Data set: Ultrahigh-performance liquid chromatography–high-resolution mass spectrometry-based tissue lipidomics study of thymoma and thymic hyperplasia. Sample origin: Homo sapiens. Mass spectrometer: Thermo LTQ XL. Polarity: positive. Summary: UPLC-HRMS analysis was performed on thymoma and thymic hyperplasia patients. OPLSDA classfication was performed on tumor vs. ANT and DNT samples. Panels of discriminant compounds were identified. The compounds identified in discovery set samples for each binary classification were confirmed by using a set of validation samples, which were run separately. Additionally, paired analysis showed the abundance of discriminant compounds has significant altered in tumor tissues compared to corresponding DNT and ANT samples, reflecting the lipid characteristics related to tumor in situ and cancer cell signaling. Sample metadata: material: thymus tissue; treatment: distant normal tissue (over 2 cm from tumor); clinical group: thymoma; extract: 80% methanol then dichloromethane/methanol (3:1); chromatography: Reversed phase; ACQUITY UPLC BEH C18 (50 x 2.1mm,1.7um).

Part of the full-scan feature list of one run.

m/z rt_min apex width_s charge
220.112 0.75 9.5e4 5 -
117.138 0.75 6.8e4 8 -
302.305 0.76 1.4e6 5 1
343.331 0.76 1.4e5 5 1
206.096 0.76 1.1e5 4 -
280.263 0.76 9.4e4 6 1
296.258 0.78 4.2e5 5 1
341.316 0.78 3.1e5 5 1
279.159 0.78 3.0e5 5 1
544.155 0.78 1.9e5 5 1
476.276 0.78 1.6e5 5 1
258.279 0.78 1.1e5 5 -
324.216 0.78 7.2e4 3 -
102.127 0.80 4.7e5 7 1
368.425 0.80 4.5e5 5 1
526.294 0.81 5.4e5 4 1
494.323 0.81 7.7e4 5 -
544.337 0.83 7.7e5 6 1
1057.315 0.84 1.5e6 4 1
529.179 0.84 8.5e4 6 -
528.162 0.86 3.5e7 6 1
532.156 0.86 1.2e7 6 1
502.292 0.86 7.3e6 5 1
1055.315 0.86 5.1e5 4 1
1003.574 0.86 9.7e4 4 1
284.331 0.86 7.6e4 4 -
478.292 0.87 1.3e7 6 1
520.340 0.87 4.5e6 6 1
979.576 0.87 3.1e5 4 1
374.362 0.87 9.3e4 5 1
330.336 0.89 1.1e6 5 1
955.576 0.89 3.2e5 5 1
546.352 0.90 8.9e4 5 1
504.307 0.92 6.2e5 4 1
356.352 0.92 3.2e5 5 1
528.306 0.92 2.4e5 6 -
524.298 0.92 6.9e4 5 1
121.122 0.93 1.2e5 25 -
496.339 0.96 3.2e6 6 1
530.322 0.96 9.5e5 6 1
300.289 0.96 1.3e5 5 1
522.355 0.98 3.9e6 6 1
454.292 0.98 3.6e5 7 1
326.305 0.98 1.5e5 5 1
480.308 1.01 4.9e6 7 1
463.377 1.01 1.4e5 5 1
508.435 1.01 1.0e5 4 1
312.362 1.02 2.4e5 6 1
121.122 1.02 1.3e5 14 -
402.393 1.02 9.6e4 5 1
506.323 1.04 1.2e5 6 1
358.368 1.05 1.7e6 6 1
280.263 1.07 5.0e5 7 1
559.518 1.07 1.8e5 5 1
297.290 1.07 7.8e4 6 1
102.127 1.09 3.0e5 10 -
650.437 1.09 1.1e5 7 1
102.127 1.12 3.0e5 5 1
132.101 1.14 1.4e5 4 -
460.268 1.15 4.5e5 19 1
102.127 1.15 3.2e5 9 1
118.086 1.17 1.3e5 15 -
132.101 1.20 1.3e5 7 -
431.383 1.22 1.9e5 6 1
256.263 1.22 1.4e5 6 1
524.370 1.24 3.1e5 7 1
537.534 1.24 1.9e5 4 1
228.196 1.24 1.9e5 11 1
508.338 1.24 6.8e4 9 1
563.550 1.27 1.4e6 8 1
282.279 1.29 1.5e6 9 1
299.305 1.29 2.4e5 9 1
482.323 1.30 1.9e5 6 1
304.261 1.30 1.4e5 8 1
132.101 1.32 1.3e5 6 -
408.307 1.32 1.2e5 5 1
121.122 1.32 9.3e4 10 -
691.528 1.34 2.6e5 5 1
244.190 1.34 1.6e5 11 1
102.127 1.39 2.6e5 4 -
460.268 1.42 1.5e5 11 1
132.101 1.42 1.3e5 6 -
118.086 1.42 1.3e5 4 -
177.033 1.44 7.1e4 34 -
102.127 1.51 3.1e5 5 -
118.086 1.53 1.4e5 10 -
102.127 1.54 3.3e5 5 -
174.160 1.54 8.2e4 36 -
145.169 1.54 7.7e4 20 -
117.138 1.56 6.9e4 15 -
118.086 1.64 1.3e5 4 -
117.138 1.67 6.9e4 15 -
102.127 1.69 3.2e5 9 -
132.101 1.69 1.4e5 11 -
177.033 1.69 7.6e4 15 -
102.127 1.75 3.1e5 19 -
132.101 1.75 1.3e5 8 -
167.012 1.76 7.3e4 32 -
284.295 1.80 1.7e5 7 1
567.581 1.80 1.1e5 5 1
593.597 1.82 1.8e5 7 1
310.310 1.84 2.0e5 8 1
619.612 1.84 1.4e5 7 1
456.440 1.89 1.8e5 8 1
118.086 1.91 1.3e5 16 -
436.341 1.91 8.7e4 10 1
102.127 1.93 2.8e5 14 -
742.635 2.04 1.3e5 6 1
747.590 2.04 9.7e4 5 1
741.581 2.04 7.8e4 6 1
770.667 2.06 2.4e5 10 1
177.033 2.13 7.4e4 19 -
102.127 2.15 2.7e5 6 -
118.086 2.15 1.3e5 6 -
102.127 2.20 3.1e5 8 -
118.086 2.24 1.4e5 10 -
132.101 2.28 1.2e5 10 -
102.127 2.37 3.1e5 5 -
102.127 2.45 3.4e5 9 -
118.086 2.45 1.4e5 23 -
117.138 2.46 7.3e4 41 -
102.127 2.48 3.1e5 8 -
174.160 2.50 8.9e4 39 -
145.169 2.50 7.1e4 9 -
102.127 2.58 3.2e5 7 -
174.160 2.65 8.8e4 9 -
118.086 2.67 1.3e5 10 -
790.559 2.73 2.4e5 20 1
117.138 2.75 7.6e4 30 -
145.169 2.75 7.2e4 16 -
102.127 2.78 3.2e5 16 -
177.033 2.78 7.9e4 11 -
772.548 2.91 1.0e5 10 1
484.471 2.95 1.6e5 11 1
338.341 2.95 8.2e4 9 1
102.127 3.01 3.1e5 6 -
102.127 3.04 2.9e5 7 -
145.169 3.06 7.1e4 16 -
102.127 3.10 3.0e5 4 -
102.127 3.14 3.0e5 5 -
102.127 3.18 3.3e5 5 -
132.101 3.19 1.3e5 31 -
118.086 3.21 1.3e5 8 -
177.033 3.23 8.1e4 36 -
117.138 3.23 7.2e4 15 1
102.127 3.27 3.3e5 12 -
174.160 3.34 9.0e4 37 -
772.547 3.36 7.1e4 10 1
118.086 3.42 1.4e5 10 -
132.101 3.42 1.3e5 13 -
117.138 3.42 7.0e4 7 -
174.160 3.44 8.2e4 4 -
145.169 3.47 7.4e4 18 -
102.127 3.49 3.2e5 10 -
132.101 3.49 1.3e5 4 -
132.101 3.55 1.2e5 6 -
102.127 3.57 3.1e5 5 -
462.393 3.61 8.2e4 9 1
118.086 3.62 1.3e5 11 -
132.101 3.62 1.3e5 9 -
174.160 3.64 9.0e4 27 -
117.138 3.64 7.0e4 8 -
102.127 3.76 3.5e5 18 -
145.169 3.76 7.3e4 4 -
177.033 3.79 7.8e4 17 -
132.101 3.85 1.3e5 8 -
118.086 3.89 1.3e5 7 -
102.127 3.98 3.5e5 11 -
118.086 3.98 1.4e5 16 -
174.160 3.98 9.0e4 12 -
117.138 3.98 7.1e4 14 -
102.127 4.04 3.3e5 4 -
698.498 4.04 1.7e5 8 1
670.466 4.04 1.0e5 7 1
177.033 4.09 8.3e4 31 -
102.127 4.11 3.4e5 8 -
121.122 4.13 7.1e4 13 -
145.169 4.16 7.4e4 28 -
448.390 4.18 1.6e5 9 1
132.101 4.18 1.3e5 15 -
429.372 4.20 3.4e5 9 1
102.127 4.24 3.5e5 3 -
476.409 4.29 6.5e5 9 1
431.351 4.29 4.5e5 9 1
818.590 4.29 1.6e5 17 1
174.160 4.29 8.9e4 10 -
121.122 4.31 7.8e4 10 -
102.127 4.33 3.5e5 8 -
118.086 4.33 1.4e5 11 -
102.127 4.38 3.5e5 3 -
512.502 4.44 2.3e6 10 1
102.127 4.45 3.6e5 6 -
118.086 4.45 1.3e5 5 -
102.127 4.49 3.5e5 5 -
121.122 4.51 9.0e4 11 -
118.086 4.52 1.4e5 5 -
429.404 4.52 7.9e4 171 1
177.033 4.52 7.6e4 7 -
102.127 4.54 3.6e5 8 -
538.518 4.54 1.1e5 8 1
118.086 4.58 1.3e5 7 -
121.122 4.65 8.7e4 13 -
132.101 4.72 1.5e5 5 -
118.086 4.72 1.3e5 7 1
145.169 4.72 8.2e4 31 -
102.127 4.80 3.8e5 8 -
436.341 4.80 1.2e5 187 -
102.127 4.85 3.7e5 5 -
145.169 4.87 8.0e4 8 1
102.127 4.89 3.8e5 6 1
102.127 4.94 3.6e5 4 1
118.086 4.96 1.4e5 16 -
174.160 4.96 9.1e4 15 -
102.127 4.98 3.7e5 4 -
675.543 4.98 1.9e5 9 1
118.086 5.00 1.3e5 7 -
102.127 5.04 3.6e5 4 -
102.127 5.05 3.8e5 3 -
121.122 5.09 9.3e4 9 -
117.138 5.11 7.2e4 9 -
701.558 5.15 2.5e5 10 1
118.086 5.16 1.3e5 8 -
102.127 5.18 3.7e5 11 -
117.138 5.18 6.9e4 6 -
121.122 5.20 8.1e4 9 -
145.169 5.22 8.9e4 4 -
118.086 5.26 1.4e5 10 -
174.160 5.26 9.3e4 11 -
132.101 5.31 1.4e5 12 -
118.086 5.35 1.4e5 16 -
102.127 5.37 3.9e5 11 -
121.122 5.37 9.4e4 11 -
726.529 5.37 8.2e4 7 1
369.351 5.46 1.0e5 5 1
177.033 5.48 8.9e4 58 -
536.502 5.48 8.6e4 7 1
730.536 5.48 8.2e4 7 1
121.122 5.49 1.0e5 6 -
102.127 5.55 4.1e5 14 -
174.160 5.55 9.8e4 15 -
117.138 5.55 7.3e4 18 -
806.569 5.56 2.4e5 8 1
145.169 5.56 9.1e4 20 -
756.553 5.58 1.6e5 13 1
177.033 5.58 9.1e4 79 -
121.122 5.61 1.0e5 8 -
369.351 5.67 1.0e5 7 1
102.127 5.68 4.0e5 7 -
689.559 5.72 3.2e5 10 1
132.101 5.77 1.4e5 22 -
145.169 5.77 8.8e4 5 -
102.127 5.79 3.6e5 8 -
118.086 5.79 1.4e5 4 -
782.569 5.87 3.0e5 10 1
118.086 5.87 1.4e5 8 -
117.138 5.88 6.9e4 5 -
121.122 5.90 1.0e5 4 -
540.534 5.94 1.9e6 11 1
102.127 6.01 3.8e5 7 -
121.122 6.03 1.0e5 16 -
118.086 6.06 1.5e5 11 -
117.138 6.06 7.2e4 12 -
102.127 6.10 3.8e5 4 -
118.086 6.10 1.3e5 5 -
536.164 6.11 3.3e5 11 1
117.138 6.13 7.0e4 13 -
132.101 6.17 1.4e5 9 -
102.127 6.21 3.8e5 8 -
174.160 6.21 9.6e4 19 -
121.122 6.22 9.6e4 10 -
132.101 6.26 1.4e5 21 -
806.569 6.31 2.1e5 10 1
102.127 6.37 3.7e5 13 -
118.086 6.46 1.4e5 14 -
121.122 6.48 9.6e4 12 -
174.160 6.50 9.1e4 32 -
102.127 6.52 3.8e5 9 -
118.086 6.55 1.2e5 15 -
703.595 6.62 1.0e5 11 1
703.575 6.65 1.1e7 13 1
706.537 6.65 3.7e5 11 1
132.101 6.65 1.2e5 13 -
725.554 6.65 9.7e4 12 1
121.122 6.69 1.1e5 13 -
102.127 6.77 2.9e5 4 -
102.127 6.81 3.0e5 4 -
732.553 6.82 6.6e5 16 1
118.086 6.82 1.2e5 5 -
782.570 6.86 2.5e6 12 1
729.590 6.86 1.9e5 11 1
102.127 6.87 3.7e5 8 -
118.086 6.87 1.3e5 3 -
132.101 6.93 1.4e5 14 -
808.585 6.94 3.9e5 12 1
118.086 6.96 1.3e5 5 -
538.518 6.98 8.7e4 11 1
102.127 7.00 3.6e5 6 -
102.127 7.11 3.4e5 14 -
780.548 7.17 7.1e4 12 1
758.570 7.19 1.4e7 13 1
758.549 7.22 1.5e5 8 -
121.122 7.24 1.2e5 20 -
102.127 7.25 2.3e5 6 -
522.596 7.25 1.1e5 10 1
758.539 7.25 7.4e4 16 -
784.585 7.30 1.9e6 13 1
740.522 7.32 1.7e5 10 1
121.122 7.35 1.1e5 9 -
102.127 7.41 3.3e5 4 -
705.590 7.42 1.1e6 13 1
102.127 7.47 3.4e5 9 -
121.122 7.53 1.0e5 11 -
132.101 7.55 1.4e5 6 -
118.086 7.55 1.4e5 16 -
904.591 7.58 7.5e5 15 1
102.127 7.58 3.2e5 5 -
132.101 7.62 1.3e5 4 -
102.127 7.63 3.5e5 9 -
720.552 7.69 1.3e5 11 1
716.522 7.70 3.9e5 13 1
717.589 7.70 2.2e5 13 1
145.169 7.76 7.5e4 50 -
742.537 7.81 1.4e5 11 1
132.101 7.81 1.4e5 12 -
177.033 7.83 7.4e4 71 -
102.127 7.84 3.4e5 10 -
121.122 7.84 1.1e5 12 -
102.127 7.88 3.7e5 10 -
145.169 7.88 8.3e4 30 -
118.086 7.90 1.3e5 6 -
774.599 7.90 9.1e4 12 1
610.183 7.97 8.0e5 13 1
568.565 7.97 6.7e5 13 1
102.127 8.00 3.5e5 9 -
121.122 8.02 1.0e5 5 -
132.101 8.09 1.3e5 16 -
768.589 8.09 1.3e5 14 1
436.341 8.09 7.4e4 85 -
102.127 8.11 3.5e5 4 -
742.573 8.11 1.2e5 12 1
794.604 8.11 1.0e5 11 1
788.543 8.18 3.7e5 23 1
102.127 8.20 3.7e5 12 -
118.086 8.20 1.4e5 5 -
132.101 8.24 1.4e5 8 -
772.584 8.29 1.6e5 12 1
102.127 8.31 3.5e5 13 -
174.160 8.31 9.2e4 89 -
724.526 8.31 7.9e4 12 1
834.599 8.34 9.6e4 11 1
810.599 8.34 8.1e4 13 1
132.101 8.40 1.4e5 11 -
708.511 8.47 1.6e6 14 1
680.480 8.47 7.4e5 14 1
102.127 8.47 3.4e5 4 -
736.541 8.47 8.2e4 13 1
744.590 8.52 5.3e5 15 1
102.127 8.52 3.5e5 5 -
132.101 8.52 1.4e5 3 -
121.122 8.52 1.1e5 13 -
177.033 8.52 7.5e4 74 -
732.552 8.52 7.1e4 13 1
770.605 8.57 2.5e5 14 1
174.160 8.57 9.3e4 28 -
118.086 8.59 1.4e5 17 -
102.127 8.61 3.5e5 3 -
132.101 8.62 1.4e5 13 -
102.127 8.64 3.5e5 6 -
102.127 8.68 3.5e5 13 -
118.086 8.71 1.3e5 28 -
583.576 8.76 1.2e5 10 1
700.527 8.78 1.3e5 12 1
538.518 8.80 5.0e5 12 1
734.570 8.85 8.6e6 16 1
121.122 8.86 1.3e5 17 -
731.608 8.90 2.8e6 15 1
760.586 8.99 1.2e7 16 1
763.592 9.04 1.6e5 16 -
132.101 9.06 1.3e5 13 -
760.559 9.06 7.2e4 14 -
810.601 9.07 2.7e6 15 1
121.122 9.09 1.3e5 13 -
757.622 9.12 1.2e5 14 1
634.540 9.14 3.6e5 13 1
662.570 9.17 1.3e5 12 1
988.780 9.18 1.7e5 15 1
960.748 9.18 1.2e5 17 1
121.122 9.18 1.2e5 8 -
102.127 9.22 3.2e5 6 -
177.033 9.24 7.2e4 5 -
118.086 9.32 1.3e5 16 -
145.169 9.32 7.9e4 36 -
102.127 9.34 3.4e5 8 -
132.101 9.41 1.3e5 15 -
118.086 9.41 1.3e5 12 -
812.614 9.44 8.0e4 16 1
121.122 9.50 1.2e5 15 -
786.601 9.55 7.1e6 17 1
550.627 9.58 8.4e4 13 1
118.086 9.60 1.3e5 7 -
